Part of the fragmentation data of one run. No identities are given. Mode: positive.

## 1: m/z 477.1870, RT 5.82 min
DOMINANT [60-100%]:
454.1720
MAJOR [25-60%]:
472.1808
MINOR [5-25%]:
449.1699 455.1763 411.1262 436.1593 473.1837 475.2663 474.1794 475.3049 431.1566 454.6732 198.1308 456.1698 433.1958 396.1395 282.2816 470.2030 240.9842 450.1654 240.2311 263.0464

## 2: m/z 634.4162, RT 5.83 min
DOMINANT [60-100%]:
454.3533
MAJOR [25-60%]:
154.0875 455.3565
MINOR [5-25%]:
142.0843 472.3649 632.4199 616.4162 424.3411 436.3388 617.3995 172.1005
TRACE [0-5%]:
632.3784 573.2836 317.1780 117.0912 351.2140 473.3685 136.0748 631.3530 89.0586 631.4147 453.3489

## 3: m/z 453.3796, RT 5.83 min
DOMINANT [60-100%]:
453.3813
MAJOR [25-60%]:
113.0715
MINOR [5-25%]:
451.3365 308.2868 282.2921 451.2966 451.3649 231.7620 298.8435 337.3183 201.1595 428.1755 157.0963 114.0851 433.3430 123.1169 333.1651 451.2543 273.1852 411.1100 131.0909 221.1335

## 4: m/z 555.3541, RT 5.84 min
DOMINANT [60-100%]:
188.1035 89.0562 97.0990
MAJOR [25-60%]:
553.3071 520.1556 375.2208 537.3782 523.3320 250.8050 125.0952 133.0511 245.1422 317.0669 209.1538 278.9807 324.2343 547.3378 155.1024 360.2467 552.8362 229.1628 317.2567

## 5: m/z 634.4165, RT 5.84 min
DOMINANT [60-100%]:
454.3538
MINOR [5-25%]:
472.3654 154.0852 455.3565 473.3688 631.4214 617.4101 142.0844 616.4115 89.0582 631.3489 436.3416 632.3684 632.4050 172.0963
TRACE [0-5%]:
424.3347 177.1149 217.1227 343.3309 251.1591 276.1637 437.3549

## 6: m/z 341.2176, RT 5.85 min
DOMINANT [60-100%]:
282.2790
MINOR [5-25%]:
339.3025 341.2171 283.2839 326.3097
TRACE [0-5%]:
91.0535 327.3075 242.1121 88.0756 220.1067 293.1699 294.2431 137.1032 263.0803 290.1434 251.1597 93.0689 129.0385 171.0065 229.1587 99.1162 334.1262

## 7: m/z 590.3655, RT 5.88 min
DOMINANT [60-100%]:
590.3618
MINOR [5-25%]:
587.3421 307.2587 587.8473 89.0574 308.2757 587.8827 570.3654 109.0978 587.3968 81.0670 232.1271 243.1205 588.3694 133.0840 265.1609
TRACE [0-5%]:
135.0833 177.1095 221.1357 201.1427 439.2468 244.1600

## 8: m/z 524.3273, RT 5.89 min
DOMINANT [60-100%]:
524.3265
MAJOR [25-60%]:
307.2651
MINOR [5-25%]:
89.0573 521.3176 133.0844 177.1106 521.8104 282.2794 308.2695 95.0845 245.2309
TRACE [0-5%]:
81.0684 522.4083 109.1018 188.1010 341.3093 504.8278 166.0897 485.5814 458.1729 254.1450 505.3328

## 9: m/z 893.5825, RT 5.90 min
DOMINANT [60-100%]:
893.5822
MINOR [5-25%]:
889.6333
TRACE [0-5%]:
890.6298 307.2637 308.2697 595.3266 889.5679 854.5809 325.3235 891.6383 780.4740 890.5500 135.0790 890.4606 891.5771

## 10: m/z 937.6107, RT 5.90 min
DOMINANT [60-100%]:
937.6094
MINOR [5-25%]:
933.6593
TRACE [0-5%]:
308.2664 307.2586 934.6600 823.4997 133.0831 326.3237 935.6646 190.0983 593.3234 309.2702 621.4213 640.3556 933.5485 249.0485 325.3220 135.1153 293.2094 393.3239 862.9516 352.2909

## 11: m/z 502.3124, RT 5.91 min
DOMINANT [60-100%]:
502.3094
MAJOR [25-60%]:
307.2643 415.1833 433.1964
MINOR [5-25%]:
456.2079 499.3011 133.0865 397.1704 499.8076 89.0570 308.2697 224.1179 177.1110 222.9739 379.1656 277.0046 451.2032 500.3167 416.1820 342.2981 351.2015 457.2053

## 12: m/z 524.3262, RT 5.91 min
DOMINANT [60-100%]:
524.3215
MINOR [5-25%]:
133.0862 177.1114 307.2602 89.0577 521.3097 201.0850 522.4481 308.2684 504.3403 171.1096 221.1368 123.1184 131.0843 216.9647 433.1903 521.6096 184.0769 166.0884 185.0788 455.3176 173.1335

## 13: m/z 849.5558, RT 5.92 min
DOMINANT [60-100%]:
849.5540
TRACE [0-5%]:
845.6047 846.6104 307.2663 325.3231 308.2676 133.0836 847.4663 735.4423 551.3065 736.4553 810.5564 184.0679 848.0039

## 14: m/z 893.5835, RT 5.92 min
DOMINANT [60-100%]:
893.5835
TRACE [0-5%]:
325.3232 307.2628 889.6393 779.4778 595.3282 308.2690 890.6375 780.4809 709.4687 891.6393 333.2843 313.2784 315.1563 795.5502 392.8203 263.1525 451.3819 669.3297 710.9329 409.1312 465.2964

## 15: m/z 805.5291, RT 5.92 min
DOMINANT [60-100%]:
805.5305
TRACE [0-5%]:
801.5645 325.3214 308.2657 691.4191 307.2650 184.0739 802.5776 803.9814 309.2642 484.2712 802.4958 173.0922 766.5378 707.4885 802.5307 131.0882 133.0842 177.1085 139.1205 580.3018 471.1936

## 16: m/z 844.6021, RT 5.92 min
DOMINANT [60-100%]:
844.6001 307.2632
MAJOR [25-60%]:
325.3200 133.0848
MINOR [5-25%]:
842.5350 735.4457 809.5683 308.2727 95.0822 551.3055 89.0585 191.1827 751.5250 842.4803 843.0193 219.1228 330.1966 325.2793 85.0631 307.2226 333.2822 724.4127

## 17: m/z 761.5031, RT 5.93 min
DOMINANT [60-100%]:
761.5024
MINOR [5-25%]:
325.3238
TRACE [0-5%]:
759.4263 758.5574 647.4044 594.3361 757.5444 308.2667 307.2591 757.4641 663.4684 756.3799 758.4779 583.3293 177.1120 145.0981 326.3229 133.0831 759.9420 759.4941 648.4102 737.3771

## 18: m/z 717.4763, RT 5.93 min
DOMINANT [60-100%]:
717.4769
MINOR [5-25%]:
325.3245
TRACE [0-5%]:
177.1111 714.4653 603.3721 133.0865 714.9628 351.1779 227.1251 715.5327 107.0860 715.3907 308.2646 221.1443 714.5349 375.2068 220.0878 472.3173 715.9272 715.4706 145.1068 369.1881

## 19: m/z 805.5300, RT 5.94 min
DOMINANT [60-100%]:
805.5289
TRACE [0-5%]:
325.3203 307.2655 803.4399 379.1617 133.0840 622.8847 416.1872 305.1605 415.1869 227.1273 143.1068 687.0903 159.1132 290.2548 708.4763 466.7644 790.8422 801.5035 801.5730 691.4195 692.4211

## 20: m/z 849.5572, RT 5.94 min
DOMINANT [60-100%]:
849.5566
MINOR [5-25%]:
325.3192 847.5181 845.6150 666.9180
TRACE [0-5%]:
682.8864 326.3259 847.5934 812.4555 227.1228 265.0305 409.2960 292.0959 644.2881 165.0950 683.5031 848.0560 115.0770 247.2371 305.2475 497.2240 552.3016

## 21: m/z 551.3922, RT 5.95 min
DOMINANT [60-100%]:
551.3908 225.0981 282.2805
MAJOR [25-60%]:
548.3686 549.3367 388.3077 523.3997
MINOR [5-25%]:
294.2114 89.0578 106.0487 524.3987 545.3546 272.1959 188.1082 210.1177 267.1515 226.0996 547.6609 133.0828 166.0941 199.1269 151.1027

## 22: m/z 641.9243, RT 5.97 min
DOMINANT [60-100%]:
641.9278 133.0849 89.0583
MAJOR [25-60%]:
166.0896 633.9152 155.0980 177.1108
MINOR [5-25%]:
633.4081 639.4539 124.0824 213.1146 639.4225 639.9553 640.3188 254.1371 377.2409 294.2126 243.1022 301.2791 638.5403 463.2696 233.0619

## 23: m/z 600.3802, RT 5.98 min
DOMINANT [60-100%]:
600.3770
MINOR [5-25%]:
597.8953 598.3987 177.1124 133.0851 89.0588 589.3851 85.0987 221.1379
TRACE [0-5%]:
124.0797 265.1647 294.2133 589.8935 597.3625 338.2504 117.0890 257.2486 287.1810 479.2914 516.3202 272.7029 289.1633

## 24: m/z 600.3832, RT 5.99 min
DOMINANT [60-100%]:
600.3762
MINOR [5-25%]:
598.4003 133.0858 597.8960 589.3865 89.0580 177.1106 243.1536 221.1410 589.8923 597.3569
TRACE [0-5%]:
144.0777 505.2879 598.6907 298.1666 301.2738 232.1286 80.0528 155.1003 124.0827 227.2011 254.1390

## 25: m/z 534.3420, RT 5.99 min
DOMINANT [60-100%]:
534.3378
MINOR [5-25%]:
133.0854 378.3508 177.1129 89.0582 221.1369 531.3297 532.3660 85.0998 531.8414 439.2549 155.0981 99.1153
TRACE [0-5%]:
113.1305 254.1418 523.3494 124.0806 225.0952 232.1326 188.1036 87.0448 243.1497

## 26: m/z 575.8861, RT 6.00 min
DOMINANT [60-100%]:
575.8851 133.0857 89.0584
MAJOR [25-60%]:
177.1145 567.3705 221.1421 144.0754 85.0996
MINOR [5-25%]:
567.8770 313.2770 227.2002 573.4103 254.1455 243.1573 146.0925 316.2220 483.2792 564.9034 166.0890 199.1259 99.1140 111.1150

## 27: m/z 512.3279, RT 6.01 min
DOMINANT [60-100%]:
512.3248
MINOR [5-25%]:
133.0852 177.1118 509.8429 509.3178 124.0810 510.3435 210.1189 501.8422 501.3335 89.0605
TRACE [0-5%]:
134.0940 146.0943 417.2371 155.0986 221.1394 243.1553 85.0999 510.3945 417.7562 80.0529 301.2737

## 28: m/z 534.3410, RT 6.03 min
DOMINANT [60-100%]:
534.3369
MINOR [5-25%]:
133.0844 89.0577 227.2001 378.3463 177.1114 523.8517 531.3304 532.3419 265.1597 439.2483 523.3430 188.1028 85.1001 531.8738
TRACE [0-5%]:
144.0774 155.1012 199.1263 221.1362 379.3513 532.3873 531.8254

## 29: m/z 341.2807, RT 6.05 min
DOMINANT [60-100%]:
131.0803 341.2817
MAJOR [25-60%]:
114.0534
MINOR [5-25%]:
339.3350 132.0847 339.3038 323.2588 151.0487
TRACE [0-5%]:
91.0540 282.2773 250.0834 211.0976 298.3173 303.2266 145.1035 199.0351 193.0959 274.0573 295.2115 111.1164 181.9262 339.2448

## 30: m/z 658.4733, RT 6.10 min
DOMINANT [60-100%]:
227.2017
MAJOR [25-60%]:
658.4683
MINOR [5-25%]:
228.2043 641.4470 89.0580 655.3942 177.1128
TRACE [0-5%]:
133.0867 97.0981 642.4478 271.2268 223.1363 656.3977 232.1383 639.3600 242.2200 189.1254 270.2010 415.1850 638.8508 656.4581 123.0779
